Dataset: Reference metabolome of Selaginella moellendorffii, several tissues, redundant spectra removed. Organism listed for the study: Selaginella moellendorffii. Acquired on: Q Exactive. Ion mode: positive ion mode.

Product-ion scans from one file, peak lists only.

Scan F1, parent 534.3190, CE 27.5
msms = [(160.0758, 33), (174.0912, 5), (186.0915, 100), (187.0993, 45), (218.1414, 43), (431.2556, 4), (475.2440, 53), (534.3181, 38)]

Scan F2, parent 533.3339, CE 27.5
msms = [(114.1281, 100), (533.3335, 28)]

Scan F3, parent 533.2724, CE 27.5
msms = [(533.2722, 100)]

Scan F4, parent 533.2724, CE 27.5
msms = [(51.9887, 2), (196.0057, 2), (222.9430, 2), (299.7146, 2), (375.0101, 2), (409.3048, 2), (481.1073, 2), (533.2718, 100)]

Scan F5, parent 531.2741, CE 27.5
msms = [(91.0549, 4), (119.0859, 100), (133.0650, 10), (359.2582, 4), (531.2770, 5)]

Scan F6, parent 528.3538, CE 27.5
msms = [(58.0661, 17), (59.0739, 5), (144.1019, 10), (236.1492, 100), (510.3469, 10), (528.3578, 64)]

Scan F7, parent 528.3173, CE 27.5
msms = [(117.0337, 4), (117.0550, 5), (145.0283, 38), (177.0547, 100), (377.2343, 8), (493.2800, 10)]

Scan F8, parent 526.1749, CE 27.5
msms = [(137.0598, 17), (147.0439, 7), (151.0755, 7), (165.0548, 10), (175.0753, 9), (177.0911, 5), (178.0947, 4), (179.0703, 65), (193.0322, 5), (197.0809, 6), (225.0757, 100), (235.0965, 7)]

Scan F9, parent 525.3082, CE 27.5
msms = [(100.1126, 100), (403.2704, 5), (525.3087, 14)]

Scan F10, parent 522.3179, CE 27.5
msms = [(114.1281, 100), (522.3176, 24)]

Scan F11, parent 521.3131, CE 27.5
msms = [(100.1126, 100), (521.3131, 17)]

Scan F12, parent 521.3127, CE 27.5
msms = [(100.1126, 100), (521.3126, 19)]

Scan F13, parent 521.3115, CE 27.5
msms = [(57.0344, 8), (86.0972, 6), (117.0550, 15), (125.0001, 4), (145.0285, 32), (177.0547, 100), (184.0735, 34), (185.0769, 7), (503.3009, 5)]

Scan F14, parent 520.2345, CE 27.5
msms = [(114.1030, 8), (275.1259, 7), (287.0485, 6), (291.1451, 14), (292.1529, 100), (417.1697, 8), (433.1656, 26), (520.2341, 48)]

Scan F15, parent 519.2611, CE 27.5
msms = [(160.0758, 35), (186.0915, 100), (187.0993, 30), (217.1337, 5), (218.1415, 14), (519.2606, 69)]

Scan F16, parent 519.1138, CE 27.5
msms = [(271.0602, 100), (519.1141, 15)]

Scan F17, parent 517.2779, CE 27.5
msms = [(57.0658, 2), (59.0464, 3), (273.0264, 3), (316.8097, 3), (321.2447, 3), (517.2773, 100)]

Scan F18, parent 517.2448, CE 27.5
msms = [(160.0758, 37), (186.0915, 100), (187.0993, 25), (217.1337, 5), (218.1415, 15), (517.2448, 64)]

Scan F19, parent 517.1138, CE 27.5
msms = [(59.9912, 12), (72.0451, 3), (88.0222, 47), (116.0533, 37), (211.9423, 2), (255.0201, 4), (268.0458, 13), (283.0155, 44), (284.0230, 17), (311.0107, 10), (312.0179, 12), (326.0324, 5), (340.0141, 3), (354.0285, 23), (356.0056, 4), (384.0029, 11), (416.0295, 13), (444.0245, 45), (517.1136, 100)]

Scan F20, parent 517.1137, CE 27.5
msms = [(59.9912, 13), (72.0817, 5), (88.0222, 47), (116.0532, 49), (170.0964, 6), (191.0707, 3), (192.0783, 13), (211.9430, 3), (255.0199, 5), (268.0463, 18), (283.0154, 52), (284.0232, 25), (311.0105, 16), (312.0186, 15), (326.0338, 7), (340.0132, 5), (354.0291, 21), (356.0090, 4), (384.0042, 12), (416.0292, 13), (444.0243, 56), (517.1139, 100)]

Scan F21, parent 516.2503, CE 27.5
msms = [(58.0661, 100), (59.0740, 11), (131.0493, 12), (219.1494, 16), (516.2492, 91)]

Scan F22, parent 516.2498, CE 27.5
msms = [(58.0661, 100), (59.0739, 9), (131.0494, 14), (219.1496, 19), (516.2495, 100)]

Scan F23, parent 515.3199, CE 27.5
msms = [(59.9024, 1), (203.0531, 2), (227.1624, 1), (348.8060, 1), (440.3069, 1), (469.8822, 1), (515.3196, 100)]

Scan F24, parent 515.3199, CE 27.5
msms = [(60.0818, 2), (106.0905, 2), (151.9559, 2), (333.6951, 2), (515.3175, 100)]

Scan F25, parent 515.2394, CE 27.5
msms = [(162.0546, 4), (167.0704, 23), (170.0965, 5), (213.0546, 32), (275.0706, 6), (292.0730, 9), (303.0652, 38), (304.0741, 6), (307.0970, 10), (320.0682, 31), (335.0912, 63), (367.1176, 100), (434.1978, 6), (515.2372, 42)]

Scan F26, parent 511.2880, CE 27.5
msms = [(185.0415, 1), (356.7952, 1), (511.2876, 100)]

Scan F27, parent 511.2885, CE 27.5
msms = [(62.9493, 1), (81.0707, 2), (164.9557, 2), (374.9013, 2), (483.3280, 2), (511.2871, 100)]

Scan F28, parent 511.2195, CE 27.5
msms = [(72.0817, 19), (89.1079, 4), (146.0602, 8), (158.0601, 16), (173.0710, 8), (201.0667, 3), (202.0490, 5), (219.0770, 3), (290.0804, 7), (292.0604, 13), (293.0922, 3), (294.0760, 10), (300.0660, 5), (317.0942, 4), (318.0764, 62), (335.1024, 13), (339.0973, 5), (346.0727, 3), (363.0980, 4), (381.1081, 11), (493.2086, 4), (511.2192, 100)]

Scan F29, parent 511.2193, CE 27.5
msms = [(72.0816, 18), (89.1077, 5), (146.0602, 7), (158.0601, 16), (173.0714, 6), (175.0863, 3), (202.0497, 5), (288.0492, 3), (290.0801, 11), (292.0605, 14), (294.0755, 5), (300.0654, 5), (302.0816, 3), (317.0936, 7), (318.0761, 59), (335.1029, 16), (339.0976, 5), (345.0878, 5), (346.0694, 7), (363.0972, 4), (381.1094, 6), (511.2188, 100)]

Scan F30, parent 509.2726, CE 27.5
msms = [(79.0216, 1), (102.0536, 1), (128.0506, 1), (203.0528, 1), (259.0789, 1), (509.2724, 100)]

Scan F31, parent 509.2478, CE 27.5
msms = [(187.0368, 59), (274.1051, 100)]

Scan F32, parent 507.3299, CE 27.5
msms = [(72.9735, 3), (78.1000, 3), (157.0294, 3), (166.1271, 3), (173.1613, 4), (270.7334, 3), (507.3286, 100)]

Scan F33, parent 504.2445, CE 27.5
msms = [(105.0704, 100), (122.0967, 65)]

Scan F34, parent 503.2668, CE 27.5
msms = [(160.0758, 37), (186.0915, 100), (187.0993, 28), (217.1335, 6), (218.1415, 17), (503.2657, 62)]

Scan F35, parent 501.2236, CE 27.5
msms = [(131.0493, 9), (132.0571, 16), (160.0520, 18), (161.0597, 20), (167.0702, 5), (177.0544, 6), (179.0702, 5), (180.0780, 8), (191.0703, 29), (192.0781, 100), (199.0392, 6), (207.0651, 9), (209.0806, 11), (251.0913, 6), (252.0989, 8), (321.0756, 21), (353.1019, 20), (413.1230, 20), (484.1959, 5), (501.2229, 63)]

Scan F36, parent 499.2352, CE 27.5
msms = [(160.0758, 37), (170.0965, 4), (186.0915, 100), (187.0993, 24), (209.1074, 6), (217.1340, 5), (218.1415, 22), (237.1023, 12), (281.0923, 6), (499.2325, 52)]

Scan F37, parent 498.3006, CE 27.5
msms = [(127.0331, 73), (145.0432, 100), (170.0964, 49), (185.0978, 20), (261.8145, 9), (454.3087, 79), (498.3049, 73)]

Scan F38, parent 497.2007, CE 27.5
msms = [(71.8772, 7), (85.0291, 5), (144.0807, 9), (170.0965, 13), (208.1207, 7), (249.1472, 12), (352.2410, 7), (453.2089, 16), (497.1970, 100)]

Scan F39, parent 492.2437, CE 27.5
msms = [(83.0863, 21), (85.0291, 45), (95.0496, 28), (97.0653, 30), (105.0187, 23), (107.0859, 20), (109.0652, 36), (121.1012, 22), (123.0807, 20), (127.0392, 28), (133.1013, 36), (147.1169, 52), (153.0909, 28), (160.0758, 16), (165.1274, 52), (173.1326, 25), (186.0914, 35), (187.0954, 36), (191.1432, 36), (209.1537, 98), (227.1640, 100), (492.2416, 50)]

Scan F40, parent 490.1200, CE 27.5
msms = [(59.9911, 18), (88.0222, 69), (116.0532, 100), (490.1201, 20)]

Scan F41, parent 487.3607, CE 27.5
msms = [(487.3606, 100)]

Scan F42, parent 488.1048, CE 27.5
msms = [(326.0515, 100), (341.1362, 4), (488.1048, 79)]

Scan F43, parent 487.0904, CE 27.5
msms = [(85.0291, 14), (127.0390, 4), (132.9585, 47), (144.9584, 12), (145.0498, 5), (150.9691, 9), (162.9690, 5), (174.9689, 100), (186.9686, 5), (192.9793, 6), (200.9482, 24), (216.9799, 5), (218.9583, 5), (237.0572, 13), (242.9595, 5), (253.0158, 4), (260.9694, 29), (278.9790, 6), (281.0477, 9), (320.9900, 11), (367.0468, 7)]

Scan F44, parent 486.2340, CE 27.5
msms = [(105.0704, 100), (122.0967, 67)]

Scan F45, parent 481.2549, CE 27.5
msms = [(160.0758, 36), (186.0914, 100), (187.0992, 38), (198.0009, 25), (217.1338, 5), (218.1414, 32), (267.0044, 7), (481.2544, 94)]

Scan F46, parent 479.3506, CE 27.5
msms = [(51.5539, 6), (53.9818, 6), (61.3406, 7), (70.5941, 7), (270.6122, 9), (479.3506, 100)]

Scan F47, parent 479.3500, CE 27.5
msms = [(50.2330, 11), (57.8187, 10), (63.1197, 10), (87.2883, 13), (89.9456, 12), (115.2913, 10), (121.2819, 10), (139.6024, 12), (162.7760, 12), (173.3416, 12), (317.7159, 14), (479.3503, 100)]

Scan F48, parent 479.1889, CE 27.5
msms = [(54.9063, 1), (102.9583, 1), (231.1351, 2), (289.0520, 2), (291.1436, 2), (309.1554, 1), (393.1855, 8), (435.1961, 12), (479.1890, 100)]

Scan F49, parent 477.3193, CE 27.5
msms = [(78.1046, 1), (343.1956, 5), (445.2932, 4), (470.8194, 1), (477.3191, 100)]

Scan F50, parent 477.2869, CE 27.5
msms = [(117.0337, 4), (145.0286, 40), (177.0547, 100), (477.2840, 18)]

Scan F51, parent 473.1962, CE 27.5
msms = [(72.9426, 6), (105.0705, 10), (137.0598, 100), (161.0598, 30), (173.1105, 7), (188.7869, 6), (199.0756, 14), (202.8800, 6), (203.0851, 9), (221.1003, 9), (222.1150, 8), (231.0813, 11), (248.0838, 8), (259.0743, 10), (260.0850, 11), (276.0794, 10), (291.1012, 69), (323.1280, 42)]

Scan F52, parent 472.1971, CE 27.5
msms = [(249.0546, 12), (281.0810, 7), (309.0759, 21), (337.0706, 10), (353.1023, 17), (366.0724, 7), (381.0970, 100), (413.1230, 53), (472.1966, 44)]

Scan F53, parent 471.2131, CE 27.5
msms = [(105.0701, 4), (130.0412, 5), (133.0651, 7), (137.0600, 8), (147.0446, 9), (149.0600, 9), (150.0675, 13), (159.0440, 7), (161.0598, 23), (162.0676, 100), (163.0391, 5), (177.0547, 10), (199.0394, 5), (291.0653, 9), (305.0811, 5), (311.0904, 5), (323.0918, 14), (341.1014, 8), (383.1121, 19), (471.2118, 54)]

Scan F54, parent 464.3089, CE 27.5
msms = [(158.0926, 9), (229.1670, 37), (236.1492, 100), (464.3068, 8)]

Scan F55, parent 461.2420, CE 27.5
msms = [(65.0483, 5), (68.9712, 6), (90.8713, 5), (98.9760, 56), (109.1021, 5), (112.9916, 11), (114.9175, 6), (116.9864, 20), (131.0018, 64), (134.9965, 22), (137.0598, 8), (149.0122, 100), (167.0220, 9), (191.0237, 6), (220.9363, 5), (248.7572, 5), (285.1745, 50), (327.1838, 81), (345.1947, 8), (359.2100, 31), (401.2216, 85), (461.2383, 44)]

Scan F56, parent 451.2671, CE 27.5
msms = [(84.9094, 1), (90.9678, 1), (169.0491, 1), (258.0875, 1), (269.2775, 1), (276.3154, 1), (451.2663, 100)]

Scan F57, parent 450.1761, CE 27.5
msms = [(167.0856, 100)]

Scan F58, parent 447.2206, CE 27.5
msms = [(81.0704, 1), (138.0618, 1), (161.1325, 1), (255.2121, 1), (273.2214, 1), (275.0727, 1), (335.0954, 1), (379.2752, 1), (429.5061, 1), (447.2201, 100)]

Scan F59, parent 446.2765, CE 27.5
msms = [(136.0620, 100), (446.2765, 48)]

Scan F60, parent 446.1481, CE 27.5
msms = [(103.0547, 9), (131.0493, 100), (163.0754, 45)]

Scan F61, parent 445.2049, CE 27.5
msms = [(84.9605, 2), (105.0706, 2), (114.0915, 3), (170.0971, 3), (235.0779, 2), (273.2207, 4), (333.0790, 8), (445.2043, 100)]

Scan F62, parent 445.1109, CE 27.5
msms = [(85.0290, 1), (111.9554, 1), (445.1110, 100)]

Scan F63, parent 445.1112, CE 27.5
msms = [(52.0743, 1), (64.9515, 1), (75.9633, 1), (78.9727, 1), (343.8631, 1), (445.1107, 100)]
